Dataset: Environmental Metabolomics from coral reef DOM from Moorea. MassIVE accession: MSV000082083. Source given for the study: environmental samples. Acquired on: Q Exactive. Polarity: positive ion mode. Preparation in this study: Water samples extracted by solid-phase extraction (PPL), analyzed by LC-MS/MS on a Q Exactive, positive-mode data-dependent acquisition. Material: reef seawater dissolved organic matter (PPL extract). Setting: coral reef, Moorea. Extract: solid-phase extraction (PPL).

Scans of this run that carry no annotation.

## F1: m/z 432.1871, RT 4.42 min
397.1528:95;397.1105:36;383.1355:41;379.1392:100;
369.1150:35;365.1231:61;361.1282:47;351.1442:86;
351.1068:54;347.1124:44;337.1278:69;337.0907:37;
333.1333:58;323.1122:38;319.1173:63;315.1230:34;
305.1018:47;301.1068:49;291.1222:54;291.0860:34;
273.1118:55;263.0916:34;259.0966:46;245.1171:36;
231.1008:43;217.0852:33;205.0862:36;189.0910:35

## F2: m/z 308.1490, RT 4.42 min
308.1490:96;290.1386:100;276.1231:22;276.0874:4;
262.1436:12;258.1124:5;248.1278:4;230.1177:28;
202.1227:4

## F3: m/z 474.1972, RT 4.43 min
474.1942:61;447.3486:34;439.1693:79;439.1168:36;
421.1531:100;411.1219:43;407.1401:54;403.1375:46;
393.1621:49;393.1093:46;389.1263:34;379.1444:55;
379.0949:38;375.1458:63;375.1022:38;365.1216:39;
361.1279:67;357.1339:33;347.1127:40;343.1184:54;
333.1331:41;329.1018:36;319.1178:34;315.1227:45;
301.1074:36;273.1129:41;152.0703:37;110.0602:39

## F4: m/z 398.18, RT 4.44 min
398.1808:65;381.1570:72;381.1177:30;380.1309:27;
366.1603:23;366.1134:27;363.1448:100;363.1068:38;
349.1328:21;348.1479:19;348.1051:19;345.1335:61;
335.1499:34;335.1126:27;334.1284:23;331.1196:18;
327.1225:22;320.1139:23;317.1384:49;303.1227:35;
299.1273:28;289.1433:19;285.1125:22;271.1332:28;
257.1175:25;231.1015:26;229.1223:20;215.1071:21

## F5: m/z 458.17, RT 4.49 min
458.1718:32;447.3472:34;441.1295:42;423.1698:51;
423.1283:100;409.1078:33;405.1612:72;405.1164:49;
395.1304:48;391.0951:34;387.1459:32;377.1658:42;
377.1197:70;363.1046:51;359.1495:50;359.1121:31;
349.1292:39;345.1340:48;345.0962:43;341.1395:31;
331.1180:47;317.1383:31;317.1021:51;313.1064:31;
299.1275:35;299.0913:36;285.1116:32;271.0973:32

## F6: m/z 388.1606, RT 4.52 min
371.1323:48;353.1604:43;353.1232:100;339.1073:32;
335.1491:44;335.1122:58;325.1280:72;321.1337:22;
321.0970:35;317.1392:25;311.1126:34;307.1538:29;
307.1176:66;303.0864:23;293.1022:50;289.1431:22;
289.1070:30;279.1233:23;275.1275:26;275.0916:40;
265.1072:36;261.1122:28;247.0959:40;233.0815:24;
229.0865:24;219.1017:28;205.0863:28;189.0910:27

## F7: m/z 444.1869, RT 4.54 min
427.1658:38;409.1520:100;395.1354:36;391.1381:77;
381.1590:35;377.1243:37;373.1259:32;367.1403:24;
363.1443:67;363.1067:30;359.1127:29;349.1287:46;
345.1336:45;335.1123:23;331.1176:52;327.1229:21;
317.1384:30;317.1025:24;313.1072:29;303.1225:35;
303.0865:22;299.1280:28;289.1071:28;285.1125:34;
257.1177:22;243.1017:29;229.1221:21;141.0545:28

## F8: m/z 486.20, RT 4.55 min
469.1804:49;451.1692:100;451.1158:41;447.3473:49;
437.1499:34;433.1489:94;419.1361:55;415.1358:53;
405.1586:70;401.1244:34;391.1432:51;391.0924:34;
387.1453:54;377.1237:51;373.1297:53;359.1128:36;
355.1177:44;345.1319:39;345.1018:34;341.1032:33;
331.1188:39;327.1231:57;313.1064:44;299.1281:41;
285.1123:39;283.1328:39;111.0444:36;100.1121:39

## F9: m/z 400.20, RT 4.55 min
383.1719:28;383.1339:65;365.1608:56;365.1230:100;
351.1064:28;347.1496:58;347.1123:45;337.1281:56;
329.1388:25;323.1131:25;319.1545:32;319.1178:52;
305.1383:21;305.1020:30;301.1435:27;301.1071:29;
291.1228:25;287.1273:21;287.0919:32;277.1077:23;
273.1123:29;259.1339:23;259.0963:29;245.1172:25;
231.1021:23;217.0861:21;215.1078:21;102.0916:32

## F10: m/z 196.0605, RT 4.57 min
196.0605:36;182.0449:58;178.0499:3;140.0343:100

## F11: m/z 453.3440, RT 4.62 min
453.3435:100;435.3329:34;417.3224:2;336.2278:12;
335.2439:2;326.2798:7;308.2688:1;228.1592:3;
227.1754:2;226.1913:14;210.1487:32;209.1648:38;
182.1539:11;140.0705:2;139.0865:5;128.0705:4;
127.0865:2;111.0440:3;100.1120:39;83.0856:3

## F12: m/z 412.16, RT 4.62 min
412.1597:36;395.1728:49;395.1278:98;394.1478:50;
380.1322:55;377.1609:99;377.1230:100;363.1079:31;
362.1247:44;359.1496:69;359.1121:58;349.1667:27;
349.1284:58;335.1141:29;331.1542:58;331.1171:56;
317.1329:27;313.1433:43;303.1229:31;302.1039:30;
299.1273:34;285.1120:29;271.1310:31;257.1187:28;
243.1031:29;241.1218:27;227.1073:28;215.1061:30

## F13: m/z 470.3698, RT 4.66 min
453.3438:100;435.3332:26;336.2280:7;326.2801:4;
226.1915:7;210.1489:17;209.1650:19;182.1540:4;
100.1121:16

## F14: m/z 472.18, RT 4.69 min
455.3492:58;447.3468:30;437.1398:100;423.1255:34;
419.1743:36;419.1248:70;409.1506:52;405.1157:48;
401.1628:32;391.1380:73;387.1038:29;377.1236:55;
373.1281:37;363.1476:30;359.1502:30;359.1124:61;
345.1338:30;341.1394:34;341.1013:27;331.1175:47;
317.1030:32;313.1062:33;303.1230:27;299.0907:31;
285.1123:32;271.0963:31;243.1020:28;215.1068:27

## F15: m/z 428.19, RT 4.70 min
411.1738:48;411.1269:36;393.1556:100;393.1165:64;
379.1443:33;375.1443:73;375.1015:25;365.1607:40;
365.1233:38;361.1289:41;357.1335:30;347.1494:58;
347.1125:38;343.1182:25;333.1333:42;333.0965:29;
329.1384:48;319.1180:28;315.1227:50;301.1436:27;
301.1071:27;297.1118:29;287.1281:32;273.1123:31;
269.1172:37;241.1220:25;227.1068:25;213.0912:24

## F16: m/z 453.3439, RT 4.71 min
453.3438:100;435.3333:34;435.1775:1;421.1587:1;
417.3233:2;336.2282:11;335.2439:1;326.2800:6;
308.2700:1;228.1596:2;227.1755:2;226.1915:11;
210.1490:27;209.1650:31;192.1382:1;182.1541:9;
140.0706:2;139.0865:4;128.0706:3;127.0865:2;
111.0444:2;100.1121:29;83.0857:2

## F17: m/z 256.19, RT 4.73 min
256.1909:47;238.1438:12;224.1283:4;224.0921:100;
206.0813:4;196.0971:27;192.0656:35;182.0811:10;
179.0703:3;168.1021:3;164.0704:11;154.0863:3;
136.0757:7;133.1013:4;122.0603:3;107.0855:3;
93.0699:4

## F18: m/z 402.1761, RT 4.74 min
402.1793:28;385.1501:44;367.1389:100;367.1018:25;
353.1237:36;349.1653:25;349.1283:71;339.1443:51;
339.1070:22;335.1127:39;325.1283:25;321.1336:60;
321.0963:23;317.1021:28;307.1179:50;303.1225:44;
293.1383:25;289.1071:47;275.1279:27;275.0919:25;
271.0965:24;261.1123:37;243.1018:27;231.1020:22;
229.0866:24;219.1019:27;215.1071:23;201.0914:24

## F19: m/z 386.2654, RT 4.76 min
386.2688:17;369.2387:26;354.2392:7;351.1450:4;
337.2122:26;259.2017:13;242.1752:19;228.1597:13;
227.1757:9;210.1491:100;209.1653:4;182.1542:25;
140.0707:6;128.0707:14;111.0441:10;100.1122:18;
100.0758:4

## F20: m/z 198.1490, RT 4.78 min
198.1489:22;180.1383:3;170.1541:100;166.0863:4;
152.1434:4;138.0914:5;124.0758:3;88.1122:10;
85.0649:5

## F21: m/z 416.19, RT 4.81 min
416.1936:43;399.1728:46;381.1553:95;381.1171:75;
367.1393:46;363.1443:100;363.1064:38;353.1234:52;
349.1287:46;349.0915:36;345.1332:41;339.1451:34;
335.1492:73;335.1121:61;331.1175:42;321.1333:58;
321.0965:40;317.1385:55;307.1171:41;303.1224:59;
303.0861:36;289.1069:48;285.1121:40;275.1278:42;
261.1117:40;257.1170:41;231.1014:34;215.1067:34

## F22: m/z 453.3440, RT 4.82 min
453.3437:100;436.1627:3;435.3335:34;435.1735:4;
421.1602:3;418.1542:2;417.1554:2;393.1651:2;
375.1456:2;371.1507:2;357.1350:2;336.2286:9;
335.2443:2;329.1385:2;326.2807:5;311.1288:2;
283.1331:2;241.1228:2;228.1593:2;226.1917:10;
210.1490:25;209.1650:27;182.1540:9;139.0861:4;
128.0704:3;111.0441:3;100.1122:28;83.0857:2

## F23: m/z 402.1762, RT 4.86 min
385.1495:44;367.1387:100;353.1237:45;349.1653:27;
349.1282:64;339.1444:44;335.1121:47;331.1174:26;
325.1281:29;321.1330:62;317.1017:27;307.1176:60;
303.1223:34;289.1069:53;279.1227:26;275.1276:28;
275.0913:23;271.0965:22;261.1123:37;247.0965:31;
245.1166:24;243.1020:27;233.1171:22;229.0866:25;
219.1021:24;215.1072:24;201.0909:23;173.0962:24

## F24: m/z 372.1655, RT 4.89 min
355.1758:16;355.1388:64;340.1386:21;337.1649:31;
337.1280:100;323.1123:32;319.1542:30;319.1176:44;
309.1328:46;305.1016:29;295.1535:15;295.1176:26;
291.1583:17;291.1226:52;277.1070:39;273.1483:15;
273.1121:24;263.1280:23;259.1328:17;259.0965:29;
249.1122:22;245.1180:23;231.1016:31;217.1225:17;
217.0864:19;203.1069:20;189.0911:22;187.1120:17

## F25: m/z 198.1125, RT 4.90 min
198.1123:52;166.0864:15;138.0914:21;124.0758:100;
110.0601:11;96.0808:3

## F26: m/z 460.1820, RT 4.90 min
447.3469:40;425.1407:100;411.1251:53;407.1715:47;
407.1246:53;397.1501:46;393.1149:60;389.1639:35;
383.1287:31;379.1396:61;375.1024:38;365.1239:75;
361.1281:42;347.1494:31;347.1133:73;333.1338:41;
333.0964:37;329.1020:37;319.1183:51;315.1231:35;
305.1022:36;301.1075:46;287.1283:32;287.0918:33;
273.1128:33;259.0972:38;243.1018:35;231.1006:34

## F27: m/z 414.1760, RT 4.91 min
397.1481:65;379.1772:32;379.1388:100;365.1237:36;
361.1654:36;361.1279:52;351.1444:54;347.1130:37;
337.1286:29;333.1332:52;329.1021:19;319.1181:50;
315.1590:18;315.1225:36;305.1383:25;305.1021:19;
301.1071:36;291.1229:20;287.1278:30;287.0919:19;
273.1122:34;259.0969:22;255.1017:23;245.1169:25;
231.1017:22;229.1218:18;227.1075:21;215.1074:22

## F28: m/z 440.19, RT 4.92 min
423.1703:59;422.1850:19;408.1734:19;405.1573:100;
405.1162:24;391.1434:31;387.1430:52;377.1633:39;
377.1169:19;373.1306:21;363.1465:18;362.1222:19;
359.1494:45;345.1344:38;341.1394:28;327.1232:31;
313.1432:30;313.1075:19;299.1280:26;295.1328:17;
285.1129:22;281.1172:19;267.1018:18;241.1222:19;
227.1073:17;215.1075:18;211.1126:18;159.0809:17

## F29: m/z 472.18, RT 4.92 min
455.1453:37;447.3492:40;437.1887:31;437.1368:100;
423.1222:52;419.1706:55;419.1212:44;409.1497:38;
405.1129:64;401.1654:32;391.1858:38;391.1355:57;
387.1002:31;377.1213:61;373.1688:40;373.1248:35;
359.1502:51;359.1119:57;349.1286:33;345.1339:35;
341.1373:40;341.1064:35;335.1128:32;331.1176:36;
327.1227:35;313.1062:34;285.1125:43;271.0968:32

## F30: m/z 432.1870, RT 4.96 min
415.1616:35;397.1505:100;383.1334:61;379.1386:88;
369.1571:44;365.1233:70;361.1280:34;355.1391:35;
351.1442:84;351.1073:43;347.1129:62;337.1285:78;
337.0912:33;333.1333:58;323.1122:42;319.1175:81;
305.1382:39;305.1018:49;301.1070:42;291.1227:54;
277.1072:52;273.1122:56;259.0966:56;245.1175:38;
231.1022:46;217.0868:40;201.0913:31;185.0959:31

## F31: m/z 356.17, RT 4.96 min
356.1722:52;339.1440:99;338.1617:17;324.1445:32;
324.1085:18;321.1703:31;321.1335:100;321.0967:19;
307.1185:28;303.1588:28;303.1224:50;293.1385:55;
289.1075:24;279.1232:26;275.1280:49;261.1123:35;
257.1182:22;247.1326:22;243.1019:26;233.1167:21;
229.1227:21;215.1076:35;201.0914:18;187.1121:17;
173.0965:19;171.1172:16;145.1012:17;109.0652:16

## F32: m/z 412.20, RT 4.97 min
412.1970:35;395.1714:54;395.1341:56;394.1435:26;
380.1313:49;377.1604:100;377.1220:70;363.1069:23;
362.1245:30;359.1495:51;359.1117:34;349.1660:27;
349.1282:52;345.1323:25;341.1382:22;335.1129:27;
334.1290:26;331.1543:58;331.1174:42;317.1389:29;
317.1022:27;313.1433:36;313.1066:22;303.1229:24;
299.1271:26;271.1323:26;271.0967:25;229.1232:25

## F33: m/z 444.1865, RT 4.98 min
427.1611:43;409.1497:100;395.1349:49;391.1777:23;
391.1384:72;381.1560:40;377.1231:46;373.1243:25;
367.1392:25;363.1443:58;359.1124:28;349.1286:54;
345.1333:43;335.1127:26;331.1176:48;321.1334:23;
317.1386:33;317.1017:25;313.1065:28;303.1224:39;
299.1277:28;299.0912:22;289.1070:28;285.1123:32;
271.1328:22;271.0970:32;257.1180:24;215.1069:22

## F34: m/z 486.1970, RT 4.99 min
469.1720:45;451.1598:100;447.3463:53;437.1444:54;
433.1440:86;423.1685:51;419.1342:57;405.1578:69;
401.1182:43;391.1410:59;387.1423:44;377.1208:32;
373.1276:75;359.1111:37;355.1169:40;345.1336:60;
331.1174:49;327.1222:56;313.1430:32;313.1064:42;
303.1232:37;299.1274:46;285.1118:40;271.0959:39;
187.0598:45;127.0390:62;111.0440:36;99.0441:40

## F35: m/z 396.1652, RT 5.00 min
396.1652:25;379.1771:13;379.1403:26;378.1566:15;
364.1393:72;361.1662:17;361.1282:24;346.1304:11;
343.1547:11;343.1177:8;333.1335:15;332.1131:100;
318.1347:10;315.1596:10;315.1226:11;304.1178:21;
288.1234:12;287.1285:9;286.1072:47;260.1277:16;
242.1177:8;231.1020:10;227.1073:11;217.1226:27;
199.1126:12;197.0964:14;171.1170:12;157.1013:10

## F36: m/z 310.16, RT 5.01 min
310.1642:65;278.1384:69;246.1125:100;218.1177:43;
190.1226:22

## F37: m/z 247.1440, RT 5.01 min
247.1447:83;230.1177:32;229.1366:4;215.1184:11;
212.1072:9;202.1227:100;200.0947:4;188.1068:5;
187.1103:3;176.1073:5;174.1277:11;174.0915:14;
173.0835:4;159.1172:4;148.1122:3

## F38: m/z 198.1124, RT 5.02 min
198.1124:42;166.0863:12;138.0913:19;124.0757:100

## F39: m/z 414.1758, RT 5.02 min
414.1783:28;397.1472:56;379.1767:36;379.1389:100;
365.1237:36;361.1656:31;361.1277:55;351.1441:59;
347.1124:36;343.1546:23;337.1285:30;333.1698:22;
333.1333:53;319.1179:51;315.1591:25;315.1223:29;
305.1384:28;301.1432:22;301.1071:38;291.1228:25;
287.1277:32;273.1121:34;259.0963:25;255.1019:21;
245.1167:25;231.1012:22;229.1219:27;227.1069:23

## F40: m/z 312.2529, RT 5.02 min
312.2529:22;295.1532:4;295.1172:5;294.2423:48;
294.1352:4;280.1176:4;277.1432:3;276.2320:53;
186.1489:100;168.1383:20;142.1227:4;138.1278:5

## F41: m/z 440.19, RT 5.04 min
423.1695:79;422.1872:32;408.1721:24;405.1570:100;
405.1173:23;391.1430:37;390.1590:21;387.1435:64;
377.1627:40;373.1289:38;369.1315:24;363.1468:27;
359.1511:70;345.1361:53;341.1402:29;331.1560:20;
331.1185:24;327.1244:39;317.1401:28;313.1446:26;
299.1291:34;285.1138:22;281.1192:25;271.1330:22;
257.1169:24;255.1371:23;253.1230:20;243.1024:20

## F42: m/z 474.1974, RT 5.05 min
474.2035:49;447.3470:43;439.1611:100;425.1498:47;
421.1484:86;411.1714:37;407.1359:73;397.1526:38;
393.1590:58;389.1211:55;379.1407:81;379.0934:36;
375.1464:47;365.1230:38;361.1284:85;347.1503:36;
347.1120:56;343.1180:50;333.1331:50;329.1017:44;
319.1182:49;315.1221:50;301.1070:62;287.1276:46;
273.1124:43;245.0806:37;215.1069:36;213.0921:36

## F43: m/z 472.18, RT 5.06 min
455.1476:40;447.3468:43;437.1873:40;437.1354:100;
423.1224:45;419.1792:56;419.1212:47;409.1476:46;
405.1119:64;401.1625:40;391.1755:33;391.1340:51;
377.1681:32;377.1199:71;373.1678:39;373.1275:48;
359.1497:49;359.1120:62;349.1283:37;345.1333:52;
331.1173:47;327.1226:36;317.1383:34;317.1010:37;
313.1065:47;299.1273:46;299.0905:33;271.0968:37

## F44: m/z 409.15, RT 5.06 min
409.1496:100;391.1878:30;391.1338:38;377.1746:25;
377.1280:39;373.1688:23;373.1233:22;363.1434:28;
349.1332:25;345.1356:29;331.1188:25;327.1235:26;
313.1439:20;313.1073:24;303.1245:21;299.1281:23;
285.1484:21;285.1123:29;271.1319:21;267.1023:20;
257.1159:24;253.1230:21;243.1021:23;241.1217:22;
229.1220:20;225.1270:19;215.1063:22;197.0964:21

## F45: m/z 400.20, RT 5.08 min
383.1706:48;383.1328:55;365.1597:100;365.1223:72;
351.1448:37;351.1071:40;347.1492:79;347.1118:39;
337.1646:36;337.1275:56;333.1333:40;333.0959:28;
329.1385:28;323.1123:30;319.1540:55;319.1171:45;
305.1381:46;305.1015:46;301.1428:43;291.1224:32;
287.1274:46;287.0915:26;277.1070:28;273.1121:33;
259.1328:35;259.0966:29;231.1016:30;217.0864:27

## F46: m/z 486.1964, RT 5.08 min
469.1715:38;451.1571:100;447.3473:44;437.1435:52;
433.1447:72;423.1683:50;419.1356:57;409.1513:37;
405.1574:74;401.1198:42;391.1390:69;387.1422:55;
373.1281:79;359.1485:32;359.1121:38;355.1180:37;
345.1328:52;341.1385:35;331.1182:43;327.1227:54;
313.1071:41;299.1273:44;285.1115:45;271.0968:34;
257.1175:36;241.1228:33;229.1215:31;173.0959:32

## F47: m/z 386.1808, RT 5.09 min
369.1545:52;369.1165:16;351.1440:100;351.1068:23;
337.1286:31;333.1693:16;333.1330:56;323.1490:38;
323.1123:18;319.1177:33;315.1225:15;309.1331:24;
305.1381:53;305.1019:14;301.1068:20;291.1224:40;
287.1274:28;277.1434:16;277.1071:19;273.1121:31;
259.1323:21;259.0972:16;245.1173:27;231.1021:24;
227.1074:17;203.1067:19;201.0905:15;173.0961:14

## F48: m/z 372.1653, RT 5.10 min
355.1754:15;355.1387:57;337.1647:38;337.1277:100;
323.1126:36;319.1538:37;319.1169:40;309.1327:52;
305.1016:29;295.1174:27;291.1586:22;291.1226:47;
277.1069:41;273.1481:20;273.1122:23;263.1278:22;
259.1333:16;259.0963:31;249.1122:25;245.1175:20;
231.1018:29;217.1218:17;217.0863:22;215.1071:18;
213.0908:16;203.1064:22;190.1585:16;189.0910:19

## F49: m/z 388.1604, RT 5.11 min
371.1307:15;353.1601:14;353.1228:100;339.1072:12;
335.1490:13;335.1117:20;325.1277:14;321.0965:36;
311.1118:14;307.1530:9;307.1177:47;303.0858:9;
293.1374:9;293.1016:33;279.1221:12;275.1267:9;
275.0912:34;265.1070:31;261.0755:10;247.0965:48;
233.0807:19;221.1173:27;219.1016:14;215.0707:10;
205.0860:12;189.0910:19;161.0960:10;135.0804:10

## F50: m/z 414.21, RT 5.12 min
397.1477:62;379.1766:32;379.1388:100;365.1237:44;
361.1656:35;361.1275:46;351.1439:53;347.1125:40;
337.1283:27;333.1330:58;319.1178:43;315.1588:20;
315.1225:28;305.1382:25;301.1434:21;301.1070:39;
291.1226:27;287.1274:25;287.0913:20;273.1122:37;
259.1321:20;259.0966:22;255.1017:21;245.1171:24;
231.1020:22;229.1224:21;227.1071:25;215.1068:23

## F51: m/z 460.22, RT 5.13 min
447.3478:49;425.1378:83;411.1241:58;407.1713:48;
407.1240:66;397.1491:55;393.1146:60;389.1642:42;
383.1318:39;379.1386:79;375.1484:40;375.1029:42;
365.1228:100;361.1283:54;347.1494:41;347.1123:82;
333.1293:41;333.1007:40;329.1389:40;329.1016:45;
319.1170:59;315.1224:47;305.1018:54;287.1279:47;
287.0913:47;273.1124:46;259.0970:41;243.1022:37
